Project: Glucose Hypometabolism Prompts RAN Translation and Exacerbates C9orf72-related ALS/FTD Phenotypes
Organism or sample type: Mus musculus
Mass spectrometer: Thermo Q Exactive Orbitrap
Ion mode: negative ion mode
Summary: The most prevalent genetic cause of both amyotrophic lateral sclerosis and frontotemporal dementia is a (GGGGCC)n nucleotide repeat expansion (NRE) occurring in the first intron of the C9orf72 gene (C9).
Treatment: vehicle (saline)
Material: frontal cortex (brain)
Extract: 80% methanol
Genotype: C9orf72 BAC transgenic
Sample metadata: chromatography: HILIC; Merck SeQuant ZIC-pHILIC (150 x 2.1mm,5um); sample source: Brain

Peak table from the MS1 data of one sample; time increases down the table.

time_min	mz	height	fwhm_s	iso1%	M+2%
3.59	248.058	2.2e4	83	-	-
3.59	185.118	2.2e4	92	-	-
3.62	241.083	2.2e5	21	-	-
3.64	301.104	1.8e5	21	-	-
3.64	277.060	6.5e4	18	-	-
3.64	199.007	3.5e4	18	-	-
3.64	304.079	3.2e4	21	-	-
3.66	105.019	8.9e4	101	-	-
3.68	116.072	3.2e5	108	-	-
3.68	119.039	3.9e4	88	-	-
3.68	128.040	2.6e4	92	-	-
3.70	186.113	3.4e4	35	-	-
3.70	174.023	2.3e4	13	-	-
3.77	125.900	2.5e4	8	-	-
3.81	94.981	2.3e5	95	-	-
3.81	205.035	9.1e4	19	11	-
3.81	128.039	2.5e4	78	-	-
3.81	119.000	2.1e4	30	-	-
3.84	127.004	4.8e4	95	-	-
3.88	113.036	5.9e4	105	-	-
3.88	171.012	3.4e4	15	-	-
3.88	211.072	2.3e4	19	-	-
3.90	125.900	2.6e4	14	-	-
3.93	236.093	5.2e4	29	-	-
3.93	198.954	2.6e4	85	-	-
3.93	161.036	2.4e4	102	-	-
3.95	248.079	6.2e4	18	-	-
3.97	98.949	2.2e4	14	-	-
3.99	129.031	1.8e5	14	-	-
3.99	308.100	6.4e4	18	13	-
4.02	188.986	9.3e4	12	-	-
4.04	158.910	5.4e4	102	-	-
4.06	202.109	5.3e4	29	-	-
4.06	206.082	3.8e4	29	-	-
4.09	159.066	8.2e4	24	-	-
4.09	128.030	2.6e4	45	-	-
4.09	109.029	2.1e4	97	-	-
4.15	87.020	7.3e4	16	-	-
4.15	112.955	2.3e4	19	-	-
4.22	127.001	2.4e4	26	-	-
4.22	133.051	2.3e4	12	-	-
4.22	237.062	2.1e4	18	-	-
4.29	125.900	4.2e4	16	-	-
4.36	71.014	2.1e4	92	-	-
4.43	122.072	4.0e4	81	-	-
4.45	222.026	8.1e4	20	-	-
4.45	232.979	3.1e4	9	-	-
4.47	101.061	7.2e4	209	-	-
4.47	125.900	4.9e4	16	-	-
4.47	172.098	4.8e4	24	-	-
4.49	147.947	5.0e4	86	-	-
4.49	119.038	3.6e4	82	-	-
4.52	166.051	3.0e5	15	9	-
4.52	290.063	4.3e4	16	-	-
4.56	227.067	2.6e5	16	10	-
4.56	287.089	1.8e5	15	12	-
4.56	263.044	7.6e4	17	-	-
4.60	265.041	2.4e4	17	-	-
4.65	111.051	3.4e4	13	-	-
4.67	112.017	5.5e4	13	-	-
4.69	170.833	2.3e5	84	7	-
4.69	168.836	1.5e5	84	-	-
4.69	193.023	7.8e4	13	-	-
4.69	151.012	6.1e4	13	-	-
4.69	174.829	4.4e4	74	-	-
4.69	125.900	4.3e4	12	-	-
4.69	197.852	2.3e4	73	-	-
4.72	192.067	6.7e4	20	11	-
4.72	133.992	3.8e4	16	-	-
4.72	132.982	3.3e4	99	-	-
4.74	295.068	8.8e4	16	12	-
4.74	203.093	3.8e4	19	-	-
4.74	110.989	2.5e4	15	-	-
4.76	114.936	1.1e5	148	-	-
4.81	116.935	5.3e4	297	-	-
4.83	315.106	3.0e4	13	-	-
4.83	277.110	2.4e4	13	-	-
4.83	128.031	2.3e4	80	-	-
4.85	220.065	6.1e4	17	-	-
4.85	147.066	4.5e4	18	-	-
4.85	246.098	2.5e4	21	-	-
4.85	128.031	2.3e4	27	-	-
4.87	125.900	4.8e4	19	-	-
4.87	149.945	2.3e4	49	-	-
4.94	283.029	2.3e4	34	-	-
4.94	139.999	2.1e4	99	-	-
4.96	236.005	1.0e5	61	-	-
4.96	159.103	4.7e4	15	-	-
4.98	448.041	4.4e4	12	-	-
4.98	202.026	2.5e4	26	-	-
4.98	241.119	2.4e4	13	-	-
4.98	466.051	2.4e4	11	-	-
4.98	128.072	2.2e4	27	-	-
4.98	388.073	2.1e4	10	-	-
5.00	142.957	6.4e4	10	-	-
5.00	299.006	5.9e4	16	-	-
5.00	263.012	3.3e4	23	-	-
5.00	140.047	2.2e4	104	-	-
5.02	75.009	1.2e5	109	-	-
5.02	150.056	3.5e4	106	-	-
